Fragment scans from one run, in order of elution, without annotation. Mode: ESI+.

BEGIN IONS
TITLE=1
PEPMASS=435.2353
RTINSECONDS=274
146.098 56
153.135 45
155.102 48
168.112 45
188.104 48
189.127 42
255.232 85
387.665 42
433.233 43
433.273 100
END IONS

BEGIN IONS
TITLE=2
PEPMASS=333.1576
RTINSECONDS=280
163.102 84
227.074 100
244.994 78
269.212 70
274.186 64
279.238 66
295.142 67
331.159 97
331.195 72
331.203 98
END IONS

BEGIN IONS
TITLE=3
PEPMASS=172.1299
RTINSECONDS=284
112.019 70
116.091 18
128.113 100
128.986 98
132.003 86
153.957 89
170.076 56
END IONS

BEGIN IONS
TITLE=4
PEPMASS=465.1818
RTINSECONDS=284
131.099 64
175.096 59
227.128 62
240.230 54
270.746 63
391.114 67
397.294 51
399.204 66
458.307 51
463.274 100
END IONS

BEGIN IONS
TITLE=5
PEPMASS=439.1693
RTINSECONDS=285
123.052 54
133.084 53
150.060 47
163.084 54
346.118 48
364.130 50
373.225 51
391.224 51
437.231 100
437.289 53
END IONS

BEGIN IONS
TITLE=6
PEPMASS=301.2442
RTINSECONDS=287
93.072 21
141.133 17
219.181 19
221.032 16
229.060 16
240.193 16
240.233 100
241.094 16
284.259 27
299.185 29
END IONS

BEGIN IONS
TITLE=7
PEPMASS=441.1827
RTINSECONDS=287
109.068 37
118.081 32
151.027 29
249.152 28
303.087 30
334.654 36
349.181 29
423.284 33
439.232 100
439.293 34
END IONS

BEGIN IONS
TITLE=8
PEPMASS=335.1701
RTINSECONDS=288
115.053 64
167.012 59
223.097 57
245.054 76
263.006 96
307.098 68
308.261 59
309.114 63
313.134 68
333.209 100
END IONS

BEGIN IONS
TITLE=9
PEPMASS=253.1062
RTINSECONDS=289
118.003 82
121.106 80
123.019 85
133.820 88
158.988 88
168.107 75
191.119 78
212.004 95
222.105 100
229.006 88
END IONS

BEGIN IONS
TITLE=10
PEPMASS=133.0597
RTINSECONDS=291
104.051 100
112.031 91
117.049 94
131.064 70
END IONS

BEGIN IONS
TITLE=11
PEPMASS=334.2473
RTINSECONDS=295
221.115 53
244.997 86
264.013 39
287.112 46
298.300 39
314.128 56
316.283 100
317.272 38
318.283 44
332.319 45
END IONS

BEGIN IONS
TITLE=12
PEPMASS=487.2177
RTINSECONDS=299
109.068 90
133.100 85
307.168 86
335.217 100
385.236 85
393.218 88
422.650 90
467.272 93
469.331 81
485.276 88
END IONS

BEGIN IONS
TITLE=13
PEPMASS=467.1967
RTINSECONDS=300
123.043 75
125.098 75
152.054 75
155.067 78
289.125 83
289.169 75
363.883 78
371.243 100
449.270 72
465.291 81
END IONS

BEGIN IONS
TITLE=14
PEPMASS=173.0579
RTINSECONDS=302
104.017 76
120.042 100
153.126 60
158.031 97
162.062 84
163.084 63
164.118 66
167.073 63
171.056 60
171.155 69
END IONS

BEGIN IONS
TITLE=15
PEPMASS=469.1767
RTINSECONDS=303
105.073 95
174.026 90
235.140 79
251.135 78
266.298 76
299.167 76
369.206 81
439.233 100
466.261 79
467.250 84
END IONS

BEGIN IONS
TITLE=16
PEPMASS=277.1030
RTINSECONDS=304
148.919 89
163.988 68
173.126 75
212.778 74
229.109 81
236.233 77
266.307 75
266.736 79
275.119 75
275.159 100
END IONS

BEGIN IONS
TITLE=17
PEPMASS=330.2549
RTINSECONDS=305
135.006 25
136.988 31
137.130 26
150.038 26
242.128 26
264.270 26
289.165 25
294.281 100
295.282 25
312.295 36
END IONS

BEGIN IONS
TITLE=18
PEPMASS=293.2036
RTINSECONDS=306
102.094 33
160.134 100
161.132 34
166.981 30
179.079 30
202.099 33
273.215 32
275.225 34
291.194 50
293.207 44
END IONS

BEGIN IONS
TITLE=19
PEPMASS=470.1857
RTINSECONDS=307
105.071 98
220.092 85
221.162 96
237.112 96
240.134 87
303.217 81
356.070 94
376.975 79
423.268 100
432.279 88
END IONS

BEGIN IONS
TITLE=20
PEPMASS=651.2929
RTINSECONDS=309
114.112 55
277.710 51
278.168 52
314.936 58
332.215 60
459.257 54
473.115 59
606.794 57
649.325 100
649.370 99
END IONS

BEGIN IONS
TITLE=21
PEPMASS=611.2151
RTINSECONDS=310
217.132 100
220.116 72
237.817 80
277.097 72
298.274 68
359.187 70
363.162 70
590.307 79
603.841 77
608.727 75
END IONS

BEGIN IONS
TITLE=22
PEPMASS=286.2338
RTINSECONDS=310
132.117 19
136.051 16
148.053 21
182.047 18
193.995 18
242.125 19
266.165 23
267.196 15
268.263 100
269.266 20
END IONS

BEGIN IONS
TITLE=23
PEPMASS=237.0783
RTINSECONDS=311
99.042 78
104.103 63
105.041 81
132.958 78
164.991 52
193.102 100
193.999 61
197.113 43
225.042 56
235.203 70
END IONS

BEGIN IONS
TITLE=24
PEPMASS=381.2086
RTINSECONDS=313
173.095 64
277.173 69
294.135 66
328.360 82
341.151 81
344.176 74
349.168 81
366.241 69
369.688 78
379.249 100
END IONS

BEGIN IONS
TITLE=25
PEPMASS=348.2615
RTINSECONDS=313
155.149 42
171.100 36
178.890 39
197.063 45
249.014 42
272.146 35
318.208 51
330.301 100
331.301 62
340.659 48
END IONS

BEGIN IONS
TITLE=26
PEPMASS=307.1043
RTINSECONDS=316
160.147 66
209.053 80
216.025 70
220.098 77
223.058 69
245.079 66
263.199 66
291.190 96
305.137 100
305.212 83
END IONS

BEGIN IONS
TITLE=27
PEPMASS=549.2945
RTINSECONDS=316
117.075 71
147.122 76
275.129 68
372.253 75
504.279 70
526.512 68
529.297 68
531.325 89
535.520 76
547.355 100
END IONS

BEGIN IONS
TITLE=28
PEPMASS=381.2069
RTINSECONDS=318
110.083 93
151.008 93
166.095 91
221.086 100
331.237 84
349.197 89
361.211 84
361.242 88
362.207 80
365.156 88
END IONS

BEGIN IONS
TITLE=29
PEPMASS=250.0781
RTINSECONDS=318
125.103 76
161.100 76
190.121 62
197.195 68
205.052 54
205.139 100
208.087 72
214.110 75
216.142 88
248.126 74
END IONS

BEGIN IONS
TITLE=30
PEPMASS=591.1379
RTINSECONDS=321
137.062 100
149.067 67
205.049 81
247.063 67
248.057 76
327.165 82
552.261 74
562.273 69
581.885 71
589.289 71
END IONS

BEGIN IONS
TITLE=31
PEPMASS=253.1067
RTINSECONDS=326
97.995 64
139.083 64
163.140 75
174.212 87
181.055 62
196.097 80
207.098 100
221.035 82
233.136 85
251.214 79
END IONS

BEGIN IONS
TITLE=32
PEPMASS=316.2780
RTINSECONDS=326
85.071 86
241.732 80
279.138 85
279.168 81
280.963 85
282.279 81
295.187 90
297.187 83
314.319 100
314.344 98
END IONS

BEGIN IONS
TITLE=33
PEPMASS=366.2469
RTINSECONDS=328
103.958 89
151.110 87
166.934 85
199.167 100
211.095 87
249.152 89
299.160 83
304.058 85
323.223 83
364.327 87
END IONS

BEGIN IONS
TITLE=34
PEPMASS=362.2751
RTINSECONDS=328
201.157 83
217.150 76
224.102 65
253.741 85
318.219 62
343.235 69
344.308 100
344.335 70
345.318 76
360.327 62
END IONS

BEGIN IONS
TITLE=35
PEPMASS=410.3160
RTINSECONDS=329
121.106 86
160.054 83
169.125 88
217.076 92
221.154 100
309.219 88
312.191 88
335.973 83
338.357 88
364.153 98
END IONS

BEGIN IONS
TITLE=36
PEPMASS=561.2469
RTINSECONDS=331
185.141 72
191.149 72
263.015 74
280.153 65
291.207 64
545.329 72
547.902 78
548.853 75
559.314 100
559.577 83
END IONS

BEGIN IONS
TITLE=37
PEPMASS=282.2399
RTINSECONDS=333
129.072 46
159.119 44
171.069 49
193.014 43
198.017 54
207.092 48
223.115 46
252.272 81
264.271 100
265.185 42
END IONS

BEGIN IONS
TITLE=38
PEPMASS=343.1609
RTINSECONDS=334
110.104 80
171.116 82
290.807 98
308.295 95
323.263 86
326.198 91
327.214 88
341.270 100
341.298 80
341.369 82
END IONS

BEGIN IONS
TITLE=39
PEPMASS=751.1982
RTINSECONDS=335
127.114 28
265.078 32
287.159 26
337.097 28
355.830 27
361.044 26
365.160 27
435.214 28
437.199 100
738.305 31
END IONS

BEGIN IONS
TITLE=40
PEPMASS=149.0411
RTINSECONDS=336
98.102 40
105.038 56
105.955 95
106.141 48
128.018 41
130.114 30
133.956 36
133.979 31
146.876 58
147.095 100
END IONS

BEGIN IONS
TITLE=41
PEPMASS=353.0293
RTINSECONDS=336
167.104 57
211.139 44
311.126 68
313.133 44
315.201 43
326.883 43
331.201 42
351.190 42
351.220 100
351.294 43
END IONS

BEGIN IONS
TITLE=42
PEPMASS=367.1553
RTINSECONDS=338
106.920 65
154.971 50
257.065 49
288.216 47
301.153 55
306.134 66
306.203 55
341.140 48
365.161 47
365.226 100
END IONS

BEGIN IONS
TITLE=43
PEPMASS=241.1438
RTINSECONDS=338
109.104 59
145.104 80
156.063 67
163.074 60
173.202 63
191.144 60
203.173 67
205.196 100
226.184 63
239.087 60
END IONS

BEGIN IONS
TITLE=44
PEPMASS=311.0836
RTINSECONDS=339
142.939 100
165.134 60
171.105 60
199.145 64
221.189 60
245.178 68
276.206 56
291.197 71
293.142 65
293.210 76
END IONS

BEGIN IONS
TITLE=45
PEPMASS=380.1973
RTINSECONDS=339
175.148 76
177.137 100
255.106 85
259.156 78
260.182 85
339.158 81
361.268 73
363.230 78
365.304 86
377.342 76
END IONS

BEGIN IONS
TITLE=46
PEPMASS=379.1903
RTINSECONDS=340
139.118 63
141.099 71
207.040 48
251.763 58
267.182 68
341.173 67
358.316 52
364.259 49
367.171 47
377.230 100
END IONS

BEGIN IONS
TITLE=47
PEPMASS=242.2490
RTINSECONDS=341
125.103 84
144.084 70
149.101 78
183.185 98
192.229 100
195.140 67
223.064 73
228.106 86
230.161 94
240.128 72
END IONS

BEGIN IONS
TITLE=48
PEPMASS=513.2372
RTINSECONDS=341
132.101 46
136.927 41
235.063 40
303.180 41
326.228 47
369.214 42
453.271 41
456.501 53
497.313 75
511.333 100
END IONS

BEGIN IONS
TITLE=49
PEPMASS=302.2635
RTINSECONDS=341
109.103 6
182.010 4
249.264 4
254.285 7
266.283 11
282.278 6
284.296 100
285.299 19
300.334 5
END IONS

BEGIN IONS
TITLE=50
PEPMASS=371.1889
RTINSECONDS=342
196.818 73
229.115 67
241.806 74
268.261 85
279.198 64
311.129 100
328.681 64
355.106 60
369.142 60
369.182 68
END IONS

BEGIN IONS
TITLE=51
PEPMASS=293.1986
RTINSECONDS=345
109.066 20
119.089 19
135.085 23
142.132 20
160.138 100
163.105 19
223.135 29
237.235 20
244.148 29
291.174 23
END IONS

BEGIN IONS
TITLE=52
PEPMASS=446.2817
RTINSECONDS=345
135.108 68
151.081 72
160.016 76
241.153 100
271.116 65
281.277 69
287.189 89
346.651 92
391.235 66
444.365 87
END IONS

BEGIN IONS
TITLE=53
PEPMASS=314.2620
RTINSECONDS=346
127.116 21
151.108 20
152.103 17
189.165 23
215.069 17
253.193 23
261.880 22
278.281 18
296.294 100
297.299 27
END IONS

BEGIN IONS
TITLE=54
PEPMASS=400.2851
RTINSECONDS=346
95.101 72
226.984 69
267.120 69
281.254 76
282.236 66
282.264 100
313.176 73
321.247 66
398.186 66
398.263 67
END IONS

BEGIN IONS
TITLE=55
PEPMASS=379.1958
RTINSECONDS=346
201.186 65
249.187 75
263.205 74
287.118 100
319.203 83
333.657 66
337.010 65
350.090 66
377.185 89
377.230 97
END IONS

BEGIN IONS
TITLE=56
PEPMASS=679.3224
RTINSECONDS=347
211.162 86
267.166 79
278.161 80
425.203 77
477.280 85
635.502 82
667.380 88
676.046 82
677.386 100
677.426 94
END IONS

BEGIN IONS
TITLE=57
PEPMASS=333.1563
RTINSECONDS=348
118.079 44
161.138 46
242.840 40
257.189 54
271.199 100
272.205 50
274.225 41
288.158 46
293.207 46
317.137 41
END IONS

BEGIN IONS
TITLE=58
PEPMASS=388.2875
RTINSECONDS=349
115.062 73
149.045 74
269.243 100
270.251 69
271.090 77
272.216 60
307.060 65
327.193 77
370.358 64
386.329 96
END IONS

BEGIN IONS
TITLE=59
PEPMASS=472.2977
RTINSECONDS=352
80.052 95
231.189 100
251.170 100
275.204 74
322.308 74
370.205 90
444.199 93
444.748 97
452.335 84
470.763 83
END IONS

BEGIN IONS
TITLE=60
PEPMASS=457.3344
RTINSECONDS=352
199.001 38
282.286 48
308.198 44
308.296 34
352.324 100
356.431 35
369.164 41
399.248 39
439.234 45
455.249 60
END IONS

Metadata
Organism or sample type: Homo sapiens
Acquired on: maXis
Sample: method: electrospray ionization (positive), C18 reverse phase, maXis Impact; material: skin swab; extract: ethanol-water (1:1); clinical group: healthy
Data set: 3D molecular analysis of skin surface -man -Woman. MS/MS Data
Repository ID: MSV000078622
